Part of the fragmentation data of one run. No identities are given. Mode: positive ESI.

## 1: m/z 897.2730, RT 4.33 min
133.0832 100
89.0582 68
177.1092 48
221.1341 41
265.1616 29
87.0407 25
124.0796 21
243.1433 19
80.0535 16
299.1324 15
199.1254 14
212.1299 14
175.0915 12
895.2785 11
309.1852 10
113.0578 10
102.0660 10
287.1785 9

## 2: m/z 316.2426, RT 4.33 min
316.2412 100
85.0273 63
149.0560 23
314.1776 6
257.1756 6
150.0606 5
179.9914 5
238.9971 5
137.1403 5
194.0508 5
257.1384 5
192.9091 4
241.8897 4
180.0463 4
230.0923 4
241.1959 4
184.9942 4
154.1272 4

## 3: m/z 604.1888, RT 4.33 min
133.0832 100
89.0579 86
177.1084 63
124.0780 45
102.0659 35
146.0912 33
221.1346 26
155.0961 24
199.1215 22
80.0530 22
168.1044 19
87.0424 18
243.1472 10
190.1168 9
265.1591 8
166.0868 8
134.0872 7
144.0732 7

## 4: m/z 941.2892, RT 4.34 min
133.0816 100
89.0572 93
221.1320 52
117.0872 47
177.1073 40
265.1577 32
243.1441 25
87.0427 22
155.0932 22
939.7757 22
309.1823 17
938.7858 15
190.1136 14
939.0311 13
199.1202 12
134.0872 12
212.1304 12
353.2053 12

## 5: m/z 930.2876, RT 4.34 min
133.0824 100
89.0577 78
177.1073 62
221.1310 40
124.0764 39
199.1165 33
117.0860 27
930.2756 21
102.0654 21
113.0552 19
146.0913 18
87.0429 17
287.1727 16
927.5166 16
161.1148 13
175.0968 12
263.1385 11
309.1846 11

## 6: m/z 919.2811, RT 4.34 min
133.0836 100
89.0565 90
124.0773 43
177.1075 34
243.1436 31
80.0496 27
87.0443 26
221.1290 25
212.1342 24
159.0960 24
102.0647 23
916.2532 20
919.2712 20
113.0559 18
917.2675 18
299.1335 17
168.1029 16
161.1115 15

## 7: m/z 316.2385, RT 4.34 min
316.2409 100
85.0259 44
257.1671 13
149.0529 7
299.1971 4
145.1079 4
129.0655 4
218.9273 4
222.9625 4
219.2699 4
308.8496 3
257.1015 3
267.9387 3
144.0964 3
82.0602 3
216.0036 3
295.0027 3
285.9323 3

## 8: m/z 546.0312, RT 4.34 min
133.0819 100
89.0568 96
177.1072 61
124.0772 49
102.0646 46
146.0892 40
155.0946 35
80.0521 31
168.1019 23
87.0409 21
221.1330 17
144.0739 15
199.1199 15
166.0859 14
188.0984 9
210.1097 8
117.0868 8
232.1252 7

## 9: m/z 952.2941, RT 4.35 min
133.0802 100
177.1058 74
89.0572 73
221.1331 38
265.1542 29
124.0762 27
309.1784 23
87.0420 21
175.0912 21
950.0292 19
155.0938 18
117.0874 17
102.0644 14
161.1064 13
159.0958 11
287.1683 11
441.2469 11
210.1073 11

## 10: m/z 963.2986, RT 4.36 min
133.0806 100
89.0558 46
221.1282 33
243.1471 31
146.0881 22
87.0425 18
177.1055 17
265.1566 16
961.7856 16
117.0873 15
961.0423 15
961.5494 14
219.1156 14
124.0764 13
168.0968 13
327.1901 11
309.1813 10
155.0900 8

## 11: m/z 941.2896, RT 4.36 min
89.0557 100
133.0817 99
243.1439 70
221.1356 54
177.1072 37
87.0414 36
199.1191 30
265.1532 30
124.0752 26
175.0907 21
939.7669 17
190.1164 16
222.1322 15
271.7905 14
733.3278 13
178.1089 13
166.0890 13
661.3834 13

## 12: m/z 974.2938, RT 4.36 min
89.0561 100
133.0815 74
974.2830 62
117.0863 60
87.0408 48
221.1323 43
146.0882 39
80.0517 37
124.0766 35
155.0935 32
102.0653 30
177.1024 27
265.1591 26
243.1459 23
199.1194 22
159.0949 20
309.1871 20
971.5502 20

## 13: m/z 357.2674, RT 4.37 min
357.2662 100
149.1279 9
243.2060 9
189.1627 8
215.1738 7
147.1080 7
247.1602 6
275.1871 6
297.2652 6
339.2548 6
341.2124 6
95.0814 6
175.1429 6
283.0219 6
221.1547 5
133.0969 5
350.9920 5
83.0847 5

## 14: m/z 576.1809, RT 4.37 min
133.0810 100
89.0566 94
177.1064 63
124.0765 48
102.0639 39
146.0894 33
80.0518 24
221.1309 23
168.1016 21
199.1193 20
144.0725 19
166.0849 19
155.0937 18
188.0967 18
87.0412 16
232.1232 11
131.0652 11
210.1090 10

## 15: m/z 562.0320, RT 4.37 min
133.0811 100
89.0563 84
177.1066 61
124.0768 47
102.0642 46
146.0890 33
221.1309 24
80.0519 24
155.0939 22
87.0409 18
168.1012 15
199.1182 14
188.0969 11
166.0847 10
210.1102 7
190.1138 7
265.1569 7
111.0688 6

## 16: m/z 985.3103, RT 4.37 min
133.0802 100
89.0558 83
177.1056 29
87.0399 25
983.7695 19
166.0819 17
529.3065 16
80.0513 15
146.0887 15
117.0868 14
221.1215 14
436.7771 14
102.0648 13
309.1762 13
309.6746 13
210.1110 12
124.0810 12
328.1808 12

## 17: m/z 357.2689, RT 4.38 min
357.2700 100
121.0965 17
211.1391 16
147.1098 14
215.1736 13
221.1507 12
107.0859 10
83.0819 10
257.2089 9
321.2541 9
247.1700 8
161.1285 8
179.1091 7
188.1524 6
261.0854 6
172.0934 6
216.1780 6
161.0954 6

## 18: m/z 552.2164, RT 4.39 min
89.0568 100
133.0818 93
124.0783 56
177.1063 45
102.0647 42
80.0523 35
146.0913 33
221.1298 23
87.0421 20
155.0954 16
166.0827 16
144.0721 15
168.1021 15
529.1993 14
199.1243 10
530.2017 9
131.0680 9
413.2212 9

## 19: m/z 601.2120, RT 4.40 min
89.0577 100
133.0830 99
177.1079 62
124.0781 55
146.0906 35
102.0649 33
80.0530 26
221.1344 26
166.0864 20
199.1218 19
87.0415 19
155.0957 19
168.1023 17
144.0741 13
188.0988 13
117.0889 10
190.1161 9
210.1122 9

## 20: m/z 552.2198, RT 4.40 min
89.0579 100
133.0826 92
177.1069 91
124.0780 48
102.0654 42
529.2020 34
146.0914 32
87.0419 30
221.1349 26
155.0960 19
80.0514 17
168.1034 14
254.1353 14
413.2221 12
240.1068 12
212.1328 11
493.1959 11
530.2122 11

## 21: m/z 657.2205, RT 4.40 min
133.0829 100
89.0573 69
177.1083 52
124.0782 20
221.1326 18
146.0897 18
155.0975 18
87.0421 16
102.0653 16
80.0529 12
166.0855 12
199.1203 11
144.0738 11
117.0895 10
131.0668 9
265.1603 7
168.1012 6
190.1205 6

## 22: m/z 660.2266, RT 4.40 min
133.0828 100
89.0575 89
177.1080 78
124.0783 46
102.0657 35
146.0911 32
87.0418 27
221.1337 25
155.0954 24
168.1040 17
199.1207 13
232.1277 12
80.0531 11
243.1454 11
117.0889 11
265.1566 10
190.1167 9
309.1883 8

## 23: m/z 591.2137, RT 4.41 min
133.0835 100
89.0575 91
177.1085 67
124.0784 48
102.0656 40
146.0909 33
80.0530 28
155.0953 28
87.0427 24
221.1352 22
168.1044 19
199.1220 17
117.0882 12
144.0733 11
131.0671 10
166.0877 10
175.0905 10
190.1176 9

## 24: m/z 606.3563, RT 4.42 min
133.0831 100
89.0580 83
177.1096 58
124.0783 39
102.0657 34
146.0910 28
80.0534 25
221.1337 19
168.1038 19
155.0969 19
87.0422 16
199.1218 16
166.0869 12
188.1010 11
144.0750 10
117.0883 9
243.1486 8
190.1172 8

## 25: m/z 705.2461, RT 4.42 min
89.0582 100
133.0831 94
177.1103 80
146.0919 40
124.0789 37
221.1332 34
102.0647 29
87.0420 22
80.0543 21
168.1041 19
155.0961 18
199.1221 18
188.0997 16
265.1573 14
117.0887 12
144.0743 12
190.1175 12
166.0857 12

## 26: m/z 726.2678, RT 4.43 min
89.0583 100
133.0840 93
124.0777 52
177.1085 39
102.0649 32
87.0434 25
221.1358 22
146.0934 21
117.0887 20
265.1563 19
243.1457 18
168.1037 16
80.0534 15
175.0919 14
254.1415 14
188.1017 13
199.1205 12
309.1753 12

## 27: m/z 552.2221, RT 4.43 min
89.0576 100
133.0830 77
177.1076 55
124.0789 40
102.0652 34
146.0919 27
155.0945 22
87.0427 19
199.1223 16
413.2301 16
80.0539 16
529.2056 15
221.1353 14
144.0720 13
511.1919 11
188.0979 11
111.0715 9
219.1203 9

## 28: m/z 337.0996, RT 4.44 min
337.1013 100
225.1579 11
329.1790 9
250.8762 9
255.0249 9
317.1072 8
287.1674 8
302.0893 8
178.0119 8
190.9989 7
261.1452 7
144.1001 7
197.1078 7
170.0623 7
183.0223 7
255.2677 7
255.9915 6
269.0237 6

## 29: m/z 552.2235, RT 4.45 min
133.0834 100
529.2090 49
124.0784 48
89.0583 39
177.1096 39
413.2323 28
80.0534 24
168.1058 19
166.0910 19
221.1380 17
431.2417 17
199.1217 16
146.0924 15
530.2001 14
210.1128 13
155.0993 13
102.0662 12
395.2243 11

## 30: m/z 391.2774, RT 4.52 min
355.2582 100
373.2643 54
356.2574 24
161.1295 20
213.1648 19
119.0840 12
371.2497 12
197.1295 11
175.1463 10
229.1596 9
245.1535 9
353.2553 8
145.0956 8
259.1678 8
195.1318 7
227.1728 7
309.2503 7
247.1673 7

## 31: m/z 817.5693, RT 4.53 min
355.2575 100
373.2675 66
356.2607 27
817.5700 22
374.2710 17
799.5632 7
391.2781 6
245.1500 5
337.2466 4

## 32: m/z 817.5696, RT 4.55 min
355.2577 100
373.2675 60
356.2610 28
817.5701 22
374.2717 14
799.5618 7
391.2755 5
337.2484 5
800.5646 4
357.2632 4

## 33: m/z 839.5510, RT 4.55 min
431.2701 100
432.2734 32
839.5527 28
355.2564 11
449.2793 7
356.2605 6
373.2701 5
374.2673 4
632.4006 4

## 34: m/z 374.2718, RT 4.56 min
355.2577 100
356.2614 30
374.2712 9
254.1979 8
213.1599 8
239.1754 7
145.0996 7
159.1160 6
337.2474 6
199.1436 6
147.1150 5
357.2631 5
245.1508 5
227.1750 4

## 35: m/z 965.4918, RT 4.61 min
965.4934 100
507.1269 23
331.0933 16
508.1299 13
445.1248 10
427.1188 9
963.4958 5
962.9992 5
361.0649 3
379.0678 3
137.0178 3
630.9683 3
819.4380 3
446.1159 3
415.1077 3
615.8279 3
425.0548 3
481.3597 3

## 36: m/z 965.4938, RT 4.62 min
965.4941 100
507.1255 20
331.0947 8
445.1287 7
962.9799 6
508.1380 6
962.4896 5
525.1360 4
129.0521 3
427.1106 3
379.0771 3
415.1135 3
963.4952 2
199.0221 2
391.1146 2
489.1183 2
963.3464 2
332.1000 2

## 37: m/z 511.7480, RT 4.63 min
500.2388 100
500.7386 59
481.0764 25
279.0319 24
501.2390 23
491.2324 12
425.0898 12
482.0862 9
203.1743 7
501.7442 7
149.1271 7
511.7536 6
280.0644 6
85.0256 6
491.7420 6
142.9974 5
261.0272 5
161.0065 5

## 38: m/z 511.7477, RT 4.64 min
500.2386 100
500.7454 33
481.0846 13
501.2396 12
511.7475 12
491.2330 12
261.0243 11
280.0581 9
161.1296 7
279.0305 7
500.1800 6
482.0741 6
492.2311 6
501.2765 5
383.0748 5
237.0251 4
173.1263 4
178.9999 4

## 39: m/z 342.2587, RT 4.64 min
342.2592 100
240.2293 28
283.1893 12
163.0730 8
164.1512 7
329.2612 6
200.9682 6
340.3928 6
81.0659 5
204.0188 5
162.0042 4
320.1592 4
331.6629 4
153.0878 4
177.0272 4
258.1628 4
340.1028 4
278.1344 4

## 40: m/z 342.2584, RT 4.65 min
342.2591 100
240.2296 61
121.1005 28
85.0267 22
241.2380 15
137.1004 11
133.1010 8
283.1760 8
317.1139 8
122.1042 7
144.1057 7
185.0943 7
158.9910 7
250.9462 7
295.1333 7
318.9933 6
318.8556 6
284.1924 6

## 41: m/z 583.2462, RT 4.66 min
583.2418 100
297.1214 36
155.0994 27
177.1121 18
89.0581 14
146.0890 14
164.1021 14
576.2220 14
238.1740 12
331.1654 11
330.1582 11
451.1953 11
488.2646 10
251.0500 10
354.1364 10
529.0916 10
204.1921 10
453.5403 10

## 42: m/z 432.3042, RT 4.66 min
414.2962 100
339.2615 32
415.2965 30
432.3032 25
201.1633 14
202.1663 11
215.1721 10
416.3075 10
161.1319 9
321.2480 8
199.1420 7
226.1389 7
280.1954 7
182.9967 7
155.0131 6
291.1457 6
377.1442 6
197.1286 6

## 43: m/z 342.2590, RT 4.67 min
342.2539 100
240.2271 85
85.0269 37
95.0838 14
283.1928 12
270.9429 10
221.8284 9
320.8619 8
241.1377 8
330.1139 8
163.1493 7
83.0844 7
162.9109 7
122.0577 6
241.2346 6
260.0897 6
339.2172 6
144.0833 6

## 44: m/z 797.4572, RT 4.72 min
441.3666 100
797.4633 71
423.3586 69
141.0153 24
424.3582 20
599.3835 20
203.1758 19
163.0556 19
442.3728 17
175.1457 16
219.1698 13
600.3882 12
405.3454 12
177.0351 10
233.1850 10
635.3990 10
321.0793 10
339.0884 9

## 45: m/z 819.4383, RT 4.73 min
819.4424 100
361.0722 34
281.0631 13
269.0572 12
607.0715 10
807.2474 10
409.0544 9
139.0302 8
221.0082 8
463.1845 8
762.5152 8
357.1284 8
694.6403 8
124.0805 7
365.3232 7
775.0744 7
816.3669 7
274.0883 7

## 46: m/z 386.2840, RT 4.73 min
386.2885 100
85.0275 21
83.0835 19
95.0847 10
81.0683 9
109.1009 8
93.0695 7
255.2068 7
214.9274 7
367.2788 7
161.0277 7
107.0809 7
183.1825 7
229.1933 6
337.0036 6
283.2343 6
331.2078 6
370.0266 6

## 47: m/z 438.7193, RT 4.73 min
427.2111 100
427.7159 32
261.0264 26
335.0307 26
418.2085 17
279.0377 14
428.2227 12
337.1335 10
142.0450 9
390.2180 9
213.0827 9
135.1139 9
367.3053 9
413.0540 8
177.1675 8
203.0228 8
244.2171 8
299.2605 8

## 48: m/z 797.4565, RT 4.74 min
441.3688 100
423.3533 83
797.4574 77
163.0563 46
141.0148 42
599.3877 39
617.4017 34
442.3672 26
233.1852 19
635.4056 19
207.1815 17
203.1793 17
339.0966 17
219.1736 17
405.3429 15
600.3932 15
91.0396 15
215.1826 14

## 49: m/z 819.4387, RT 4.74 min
819.4396 100
361.0652 21
343.0609 19
380.0821 16
299.0709 14
431.0489 12
576.7693 12
157.0726 11
490.2995 11
281.0556 11
698.0165 11
776.1188 11
817.4514 11
309.1843 10
599.7987 10
298.7867 9
641.0614 9
762.0585 9

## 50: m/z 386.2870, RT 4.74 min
386.2831 100
95.0865 11
144.1043 10
85.0262 9
183.1678 8
363.0210 7
235.9485 7
288.9580 6
86.0952 5
162.0102 5
167.0252 5
188.9027 5
279.1533 5
358.2166 5
215.1804 5
255.2047 5
272.9655 5
303.2648 5

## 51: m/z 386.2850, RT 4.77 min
386.2850 100
85.0255 26
95.0849 19
81.0634 13
165.1659 12
123.1152 10
274.9111 9
247.9997 8
299.0317 8
326.0101 8
175.1435 8
362.0193 7
183.1691 7
304.9726 7
384.2615 7
83.0817 6
222.9451 6
237.0860 6

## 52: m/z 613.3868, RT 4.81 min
383.3253 100
384.3293 34
401.3320 21
577.3566 19
365.3103 13
124.0789 11
133.0830 10
177.0345 10
559.3626 9
595.3856 9
141.0174 9
366.3172 7
559.2855 7
215.1756 7
579.3849 6
355.3368 6
102.0653 6
493.1844 6

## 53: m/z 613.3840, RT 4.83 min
383.3263 100
365.3149 35
384.3358 22
141.0164 22
401.3355 21
559.3593 11
578.3604 10
89.0586 8
595.3852 8
560.3592 7
577.3660 7
127.1096 7
159.0273 6
215.1748 6
385.3315 6
91.0737 6
255.1942 6
402.3400 6

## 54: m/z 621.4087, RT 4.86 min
621.4080 100
539.9990 26
245.9342 17
243.9360 15
247.9288 14
393.9655 14
331.9476 11
455.9824 10
558.0096 9
477.9798 9
287.9418 8
475.9898 8
269.9363 7
244.9239 6
289.9408 6
351.9608 6
212.9142 5
285.9463 4

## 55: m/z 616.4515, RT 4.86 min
227.9263 100
246.9160 99
558.0040 88
248.9123 82
365.3236 78
241.9417 76
245.9362 76
177.1071 72
393.9595 72
331.9455 69
383.3247 69
113.0576 66
351.9512 64
133.0873 59
212.9109 59
329.0301 58
539.9955 58
289.9395 57

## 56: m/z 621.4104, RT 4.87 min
621.4109 100
540.0037 22
558.0125 11
289.9387 10
247.9309 10
185.9465 10
393.9613 10
245.9324 9
133.0847 9
477.9827 9
287.9467 8
267.9426 7
89.0589 7
413.9663 7
415.9675 7
331.9443 6
246.9166 6
329.9499 6

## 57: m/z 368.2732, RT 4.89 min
368.2767 100
85.0280 29
309.1960 9
223.9300 8
292.0378 6
354.0743 6
128.0450 6
271.2472 6
291.9568 6
231.1728 6
269.0096 6
296.6809 6
335.1839 5
202.9964 5
283.1206 5
84.9559 5
99.9857 5
120.0904 5

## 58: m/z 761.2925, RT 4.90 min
299.1335 100
475.1618 41
476.1697 39
300.1331 24
583.2491 19
184.0761 15
681.8936 14
579.0561 13
284.1088 12
402.2314 12
155.0978 11
616.0862 10
633.6060 10
457.1587 10
637.0618 9
135.1174 9
271.1077 9
281.2026 9

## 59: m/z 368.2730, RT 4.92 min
368.2770 100
85.0282 22
366.2656 6
123.1139 5
144.1012 4
133.0296 4
289.9841 3
197.0311 3
97.0407 3
109.0968 3
95.0866 3
276.9339 3
326.6675 3
136.0197 3
207.1665 3
81.0678 3
281.1062 3
215.0864 2

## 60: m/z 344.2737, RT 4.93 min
344.2740 100
85.0259 28
285.2039 10
172.9864 6
204.0255 5
269.1266 5
196.1295 5
85.0062 5
240.1888 4
195.1130 4
185.1312 4
254.2089 4
130.9287 4
289.1264 4
223.9890 4
224.9393 4
287.2090 4
292.9053 3

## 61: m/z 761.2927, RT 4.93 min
299.1345 100
475.1623 67
300.1360 42
476.1693 27
297.1180 18
241.1371 13
584.2545 13
184.0749 12
225.0956 8
480.7035 7
151.8844 7
540.0876 7
758.9315 7
678.9807 7
124.0793 7
358.9700 7
288.1378 6
297.0341 6

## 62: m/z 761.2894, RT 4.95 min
299.1347 100
475.1650 67
476.1648 17
300.1326 14
583.2469 9
271.1407 8
297.1188 8
235.7718 6
477.1700 6
176.1120 5
387.0062 5
435.8864 5
586.2617 5
384.9609 5
761.2799 5
668.3544 5
416.2110 5
535.7581 5

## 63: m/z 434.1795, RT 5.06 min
119.0836 100
135.0770 34
415.2079 23
300.1084 15
367.1432 15
281.1368 14
120.0861 10
416.2099 8
303.1162 7
417.2006 5
367.6635 4

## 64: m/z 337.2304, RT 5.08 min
337.2271 100
335.1648 65
296.9423 44
312.0169 41
262.1226 38
335.2028 38
314.0472 36
323.1372 33
331.2075 33
335.2286 33
211.0173 32
301.0663 32
317.2001 30
246.1406 29
330.3009 29
330.9211 29
230.0638 27
125.0577 26

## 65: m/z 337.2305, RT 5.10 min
116.0701 100
164.0112 97
224.2691 97
86.0963 94
209.0661 94
321.1934 82
230.9021 79
250.9761 79
213.0918 77
265.1273 74
155.0127 65
313.1100 65
314.9960 65
197.9543 62
293.1295 62
176.9976 59
234.1494 59
96.0817 53

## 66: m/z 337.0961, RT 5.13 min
337.0981 100
291.9628 7
116.9984 6
287.9534 6
84.9575 5
235.9242 5
274.9418 5
102.0975 5
246.9924 5
335.0725 5
270.8582 4
295.8887 4
105.0330 4
315.0157 4
145.0218 4
294.8925 4
265.1341 3
272.9963 3

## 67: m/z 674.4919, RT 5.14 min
674.4957 100
291.2365 89
625.0200 85
133.0918 80
672.1536 76
613.0458 65
87.0402 61
118.0970 59
171.0734 56
594.0026 56
222.9149 52
334.8618 50
356.8438 50
466.4859 50
559.2847 50
661.0403 50
117.0885 48
606.4963 46

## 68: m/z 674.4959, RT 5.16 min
674.4952 100
393.8575 66
265.1707 63
228.9532 59
483.3421 43
635.9871 43
287.2172 41
371.1858 41
626.0574 41
80.0516 40
585.5541 39
89.0580 37
117.0944 37
353.1316 37
631.3813 37
177.0106 35
289.9546 35
118.0946 34

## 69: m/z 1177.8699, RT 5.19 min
357.2746 100
785.5858 29
358.2778 24
786.5861 16
375.2839 10
787.5886 4

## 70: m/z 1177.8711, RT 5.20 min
357.2747 100
785.5791 31
358.2798 27
786.5818 21
375.2848 14
787.5888 4
275.1945 4

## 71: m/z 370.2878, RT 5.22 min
370.2896 100
85.0266 51
368.2679 16
251.1308 10
279.9804 10
354.0600 9
270.1579 8
120.9692 8
215.1752 7
296.1535 7
140.0803 7
175.1474 7
147.1143 7
247.1721 6
263.0358 6
268.2573 6
280.1551 6
301.0029 6

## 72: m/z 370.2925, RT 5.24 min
370.2891 100
368.2773 15
85.0269 11
268.2623 11
311.2167 8
81.0669 5
182.9137 5
345.1222 4
247.9312 4
348.9735 4
229.1446 4
350.2039 4
325.0973 4
353.9517 3
132.0110 3
97.1010 3
215.0819 3
264.9634 3

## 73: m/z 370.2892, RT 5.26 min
370.2898 100
85.0265 20
268.2625 9
368.2735 7
191.1733 6
205.1165 6
316.1466 5
105.0709 5
324.1842 5
339.4141 4
347.1877 4
352.1169 4
335.9748 4
301.0990 4
309.9415 4
351.1486 4
113.9501 4
247.9337 4

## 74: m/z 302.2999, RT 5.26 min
157.8067 100
278.9745 79
201.1001 69
231.1442 64
136.9267 62
187.0039 62
205.1709 62
162.1103 60
256.1331 57
256.8876 57
191.9812 55
218.1007 55
298.8541 55
300.2839 50
96.0873 48
201.0434 48
251.9236 45
189.1145 43

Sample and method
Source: Homo sapiens
MS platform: impact
Study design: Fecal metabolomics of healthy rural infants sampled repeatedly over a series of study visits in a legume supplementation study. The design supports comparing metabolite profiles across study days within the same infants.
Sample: clinical group: healthy; method: C18 reverse phase, ESI positive, Maxis Impact HD; time: day 2; extract: ethanol-water (9:1); material: feces
Title: Malawi Legume Study
Keywords: Stool, metabolomics
MassIVE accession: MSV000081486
